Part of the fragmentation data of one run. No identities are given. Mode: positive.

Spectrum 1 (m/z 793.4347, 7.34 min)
strong (>30%): 793.439
medium (5-30%): 673.486 693.525
weak (<5%): 122.108 177.111 231.210 233.176 253.097 253.147 269.134 322.279 449.326 493.346 529.329 674.492 674.524 675.504 692.509 707.385 713.531 731.441 791.539

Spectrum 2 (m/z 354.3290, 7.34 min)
strong (>30%): 331.303
medium (5-30%): 95.013 117.072 147.081 167.122 285.263 313.293 332.308
weak (<5%): 105.070 118.081 128.058 135.081 145.109 189.130 226.088 231.123 237.208 333.291 349.310 350.313

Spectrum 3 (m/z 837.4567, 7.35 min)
strong (>30%): 837.460
medium (5-30%): 736.523 737.520
weak (<5%): 131.075 152.113 213.113 247.203 266.254 283.135 284.183 367.168 470.324 635.416 661.424 679.407 717.508 735.534 739.553 757.573 758.634 835.567 835.670

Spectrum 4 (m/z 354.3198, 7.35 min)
strong (>30%): 331.304 354.316
medium (5-30%): 103.060 111.118 113.074 131.085 147.085 168.035 227.181 251.280 283.178 295.284 313.288 314.307 332.299 349.307
weak (<5%): 155.038 255.130 329.284

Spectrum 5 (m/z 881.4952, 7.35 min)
strong (>30%): 881.489
medium (5-30%): 178.113 233.151 639.419 761.543 762.552 780.556 879.531 879.577
weak (<5%): 117.088 133.086 214.116 233.169 263.037 309.268 385.285 495.038 535.362 567.297 673.475 801.582 829.469

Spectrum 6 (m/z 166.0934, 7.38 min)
strong (>30%): 107.052 124.087
medium (5-30%): 125.072 125.964

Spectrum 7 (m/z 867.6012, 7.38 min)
strong (>30%): 867.600
medium (5-30%): 167.066 177.126 191.019 227.124 291.228 305.209 346.299 367.213 386.171 469.289 525.178 556.265 580.327 639.458 645.405 651.361 799.439 862.667 864.562 865.526 865.561

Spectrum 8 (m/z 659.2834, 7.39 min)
strong (>30%): 659.290
medium (5-30%): 137.092 156.990 177.113 213.115 217.186 313.280 319.171 327.209 327.293 333.173 334.114 341.274 347.309 354.185 363.174 375.220 443.310 446.313 641.077 641.299 643.437

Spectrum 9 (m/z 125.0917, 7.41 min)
strong (>30%): 124.088 125.084
medium (5-30%): 124.036 125.038

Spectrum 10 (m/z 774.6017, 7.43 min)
strong (>30%): 155.184 165.128 177.114 209.075 228.130 254.817 265.211 295.213 325.284 328.222 355.293 366.250 403.213 405.284 431.280 492.336 509.369 628.959 694.003 757.551 772.450 772.496

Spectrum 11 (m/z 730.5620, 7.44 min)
strong (>30%): 177.109 730.559
medium (5-30%): 89.063 97.104 98.105 111.122 115.075 133.082 161.131 245.157 258.224 265.155 299.211 327.140 549.113 550.839 555.367 669.508 684.364 694.508 713.543 727.471

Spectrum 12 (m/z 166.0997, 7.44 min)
strong (>30%): 166.097
medium (5-30%): 107.063 124.088 125.088 148.082 149.071

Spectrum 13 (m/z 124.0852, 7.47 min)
strong (>30%): 124.087
weak (<5%): 107.058 115.962

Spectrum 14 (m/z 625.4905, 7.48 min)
strong (>30%): 622.023 623.031
medium (5-30%): 83.088 111.117 133.091 177.115 221.141 245.943 248.912 269.285 290.927 299.288 333.200 344.339 350.181 351.958 357.324 394.970 407.339 475.984 540.026 621.957

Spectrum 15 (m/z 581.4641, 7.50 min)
strong (>30%): 95.082 97.103 133.081 134.089 196.147 211.244 221.146 239.154 239.887 263.160 278.237 283.260 284.183 327.205 328.204 343.316 354.217 371.233 421.325 465.313 565.455 579.418

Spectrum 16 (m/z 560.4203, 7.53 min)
strong (>30%): 560.423
medium (5-30%): 485.367
weak (<5%): 137.131 213.162 227.097 232.066 261.153 261.185 285.133 300.252 302.205 305.180 331.180 348.164 357.072 373.091 400.271 426.342 483.351 512.356 557.375 558.430

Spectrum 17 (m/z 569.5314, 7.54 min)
strong (>30%): 531.321 569.535
medium (5-30%): 89.062 101.060 131.074 131.092 133.085 173.133 179.116 209.152 223.126 250.084 275.166 283.291 315.142 317.260 354.314 355.079 458.792 477.400 490.998 567.360

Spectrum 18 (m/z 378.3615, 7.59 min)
strong (>30%): 151.098 361.334 362.341
medium (5-30%): 133.089 169.200 191.067 237.173 241.050 263.083 263.246 300.293 320.120 321.128 347.193 363.069

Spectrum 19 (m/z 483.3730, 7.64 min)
strong (>30%): 481.360 483.375
medium (5-30%): 106.082 109.100 111.121 123.041 165.165 168.063 173.131 178.172 193.073 197.082 209.120 213.042 227.134 233.156 356.324 368.282 381.395 397.178 407.317 425.334

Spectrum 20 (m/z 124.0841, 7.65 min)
strong (>30%): 124.086
medium (5-30%): 123.089 124.040
weak (<5%): 124.065

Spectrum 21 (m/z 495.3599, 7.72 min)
strong (>30%): 495.365
medium (5-30%): 101.053 109.070 117.085 125.019 136.086 189.132 199.146 208.123 239.132 245.143 283.200 335.250 365.224 368.229 381.287 382.291 439.320 451.248 463.372 465.325 493.350

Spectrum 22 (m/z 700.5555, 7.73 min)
strong (>30%): 684.540 700.564
medium (5-30%): 97.101 133.086 163.106 169.054 175.130 181.201 235.095 243.124 254.143 297.257 365.324 398.396 401.200 407.207 445.347 459.281 617.456 620.469 665.457 698.497

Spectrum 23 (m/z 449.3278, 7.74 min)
strong (>30%): 449.323
medium (5-30%): 109.065 213.187 271.259 321.136 346.014 372.302 387.221 408.300 411.357 412.384 413.002 430.317 431.082 447.309
weak (<5%): 299.116

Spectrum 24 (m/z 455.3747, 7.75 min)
strong (>30%): 95.086 169.127 199.133 239.229 241.081 293.169 311.255 329.105 391.318 411.171
medium (5-30%): 242.189 327.067 452.002

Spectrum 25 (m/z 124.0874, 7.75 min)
strong (>30%): 124.086
medium (5-30%): 124.040
weak (<5%): 123.053 123.181

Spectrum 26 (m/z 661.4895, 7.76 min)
strong (>30%): 661.486
medium (5-30%): 659.433 659.547
weak (<5%): 115.073 131.083 133.080 151.078 153.083 169.079 209.159 221.140 227.126 228.141 244.165 249.133 277.187 329.166 355.322 503.364 510.284 625.436 658.538

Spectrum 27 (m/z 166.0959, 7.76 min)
strong (>30%): 166.099
medium (5-30%): 123.095 124.089
weak (<5%): 126.071

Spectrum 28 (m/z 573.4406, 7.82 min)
strong (>30%): 573.432
medium (5-30%): 174.103 198.879 231.139 245.141 249.124 255.110 259.166 298.271 361.289 392.318 399.244 411.358 441.335 491.291 552.503 553.453 571.379
weak (<5%): 161.096 181.087 353.264 463.334

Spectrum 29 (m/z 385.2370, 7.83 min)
strong (>30%): 385.233
medium (5-30%): 164.083 264.225 345.223 383.165

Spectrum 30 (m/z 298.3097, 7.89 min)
strong (>30%): 298.310
medium (5-30%): 243.130

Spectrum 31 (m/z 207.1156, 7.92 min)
strong (>30%): 148.086 165.109 189.128

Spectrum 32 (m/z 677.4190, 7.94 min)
strong (>30%): 469.347 677.424
medium (5-30%): 138.912 167.048 183.118 209.076 214.110 219.133 383.209 401.220 402.216 423.203 449.231 455.339 483.377 491.343 505.354 621.463 625.491 640.445 675.403 675.476

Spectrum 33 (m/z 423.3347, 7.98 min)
strong (>30%): 423.331
medium (5-30%): 123.120 193.158 238.154 254.053 257.159 259.241 265.202 267.171 270.231 281.289 324.248 367.848 421.251
weak (<5%): 192.185 281.211 331.325 364.037 365.134 408.152

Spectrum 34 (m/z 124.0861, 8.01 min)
strong (>30%): 124.087
weak (<5%): 82.064

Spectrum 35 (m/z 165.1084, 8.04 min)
strong (>30%): 104.048 124.088 125.090
medium (5-30%): 148.086

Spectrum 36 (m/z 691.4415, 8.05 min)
strong (>30%): 691.437
medium (5-30%): 175.143 209.075 227.128 415.237 416.235 437.215 483.366 503.325 505.361 506.354 653.459 689.430
weak (<5%): 97.098 211.095 237.065 280.165 362.206 494.350 655.652 688.508 689.538

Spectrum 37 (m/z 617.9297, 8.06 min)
strong (>30%): 133.083 177.113 239.145 269.938 297.316 395.970 540.005 615.429 617.926
medium (5-30%): 117.091 131.070 199.105 203.170 222.143 243.131 268.985 313.286 363.203 429.306 443.298 455.367 455.995

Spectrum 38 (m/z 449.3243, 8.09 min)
strong (>30%): 449.328
medium (5-30%): 124.100 135.119 195.145 291.234 293.167 345.962 389.304 429.356 431.229 447.291 447.328 447.399
weak (<5%): 408.315 415.247 445.860

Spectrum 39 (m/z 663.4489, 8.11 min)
strong (>30%): 663.446
medium (5-30%): 156.133 171.004 191.176 197.078 217.187 233.227 256.163 293.215 325.157 361.269 371.305 391.317 405.145 409.327 457.404 457.948 521.345 643.587 644.467 645.427 661.460

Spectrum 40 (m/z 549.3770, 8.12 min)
strong (>30%): 97.099 117.089 154.101 166.098 173.156 175.133 177.112 211.097 221.128 255.205 267.185 276.155 283.171 307.153 333.201 341.303 347.278 372.230 407.308 449.322 507.250 547.373

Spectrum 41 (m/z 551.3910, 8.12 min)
strong (>30%): 549.376 551.391
medium (5-30%): 99.046 99.075 101.069 113.125 115.108 117.091 173.149 197.114 211.094 230.150 231.193 255.159 256.174 371.253 385.363 417.252
weak (<5%): 127.153 151.110 196.105 294.174

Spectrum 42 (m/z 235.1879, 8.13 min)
strong (>30%): 86.092

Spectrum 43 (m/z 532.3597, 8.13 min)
strong (>30%): 101.067 115.112 117.090 173.154 175.133 227.124 233.175 291.220 532.357
medium (5-30%): 85.104 89.064 157.084 173.085 177.107 232.137 239.159 245.144 271.156 341.307 395.221 511.390 512.397

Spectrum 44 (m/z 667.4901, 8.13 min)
strong (>30%): 665.464
medium (5-30%): 141.056 153.007 190.164 193.122 199.103 209.075 233.174 245.123 341.169 352.178 371.104 411.238 465.370 519.294 519.402 643.585 643.607 651.436 651.491 664.111 665.318

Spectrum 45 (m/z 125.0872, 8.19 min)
strong (>30%): 124.087 125.085
medium (5-30%): 124.034
weak (<5%): 125.034

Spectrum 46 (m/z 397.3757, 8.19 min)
strong (>30%): 397.381
medium (5-30%): 111.120 147.112 159.120 161.136 173.131 175.146 203.182 209.075 215.177 258.227 289.287 299.282 315.306 377.205 395.305
weak (<5%): 107.088 248.117

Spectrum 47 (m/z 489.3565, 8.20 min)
strong (>30%): 489.351
medium (5-30%): 233.120 235.124 349.162 421.232 472.313
weak (<5%): 137.059 177.121 193.119 197.129 200.947 231.093 274.157 295.163 408.338 471.359 475.317 487.323

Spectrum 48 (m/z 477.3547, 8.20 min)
strong (>30%): 477.354
medium (5-30%): 140.071 178.062 201.165 225.003 255.096 375.286 392.316 393.304 397.339 401.744 437.045 437.344
weak (<5%): 475.202

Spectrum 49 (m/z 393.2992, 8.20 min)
strong (>30%): 149.023 393.301
medium (5-30%): 113.123 167.032 214.104 257.236 279.099 279.164 280.154 333.241 382.349 389.055 391.197
weak (<5%): 232.124 323.130 391.290

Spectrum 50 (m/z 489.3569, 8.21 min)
strong (>30%): 233.119 489.351
medium (5-30%): 101.069 102.066 234.124 235.133 309.142 347.218 371.174 395.809 487.287 487.353

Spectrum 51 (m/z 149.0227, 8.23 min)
strong (>30%): 149.024
medium (5-30%): 149.085
weak (<5%): 149.314

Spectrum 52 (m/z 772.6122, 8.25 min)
strong (>30%): 117.089 175.133 233.174 772.613
medium (5-30%): 99.079 101.063 115.074 117.049 123.041 173.116 186.122 255.159 291.205 313.209 349.259 383.304 387.228 413.276 465.324 559.321 739.494 755.581

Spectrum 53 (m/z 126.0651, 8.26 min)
strong (>30%): 125.084 126.064
medium (5-30%): 125.039

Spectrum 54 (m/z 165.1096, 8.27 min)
strong (>30%): 124.085 165.111
medium (5-30%): 139.121

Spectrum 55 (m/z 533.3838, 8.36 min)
strong (>30%): 533.379
medium (5-30%): 85.029 111.118 113.057 181.080 184.895 196.094 252.262 354.268 445.176 516.231 531.248
weak (<5%): 102.066 177.108 193.126 195.095 290.799 298.273 475.291 493.349 494.365 531.367

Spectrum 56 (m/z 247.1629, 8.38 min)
strong (>30%): 124.088
medium (5-30%): 125.088 207.158 247.164
weak (<5%): 206.140

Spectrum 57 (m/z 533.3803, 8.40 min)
strong (>30%): 533.380
medium (5-30%): 531.370
weak (<5%): 116.101 123.038 175.067 229.147 230.059 249.103 273.151 285.133 302.831 376.998 379.785 401.301 408.785 476.180 479.300 485.806 505.834 507.805

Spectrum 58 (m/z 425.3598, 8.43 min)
strong (>30%): 425.357
medium (5-30%): 84.082 173.077 279.156 283.174 321.989 324.325 407.276 407.307
weak (<5%): 300.281 423.279

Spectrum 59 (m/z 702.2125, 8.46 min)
strong (>30%): 175.130 223.061 233.171 281.049 297.078 299.060 355.068 356.071 359.025 371.104 372.093 373.091 429.087 445.119 446.121
medium (5-30%): 115.078 225.044 285.006 286.011 291.214 298.078 357.067

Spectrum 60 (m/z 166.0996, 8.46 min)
strong (>30%): 166.097
medium (5-30%): 124.086 125.084
weak (<5%): 85.038 120.075 124.878

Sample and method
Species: Homo sapiens
Mass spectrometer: maXis
Preparation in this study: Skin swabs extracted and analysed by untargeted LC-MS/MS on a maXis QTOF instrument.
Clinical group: healthy
Material: skin swab
Title: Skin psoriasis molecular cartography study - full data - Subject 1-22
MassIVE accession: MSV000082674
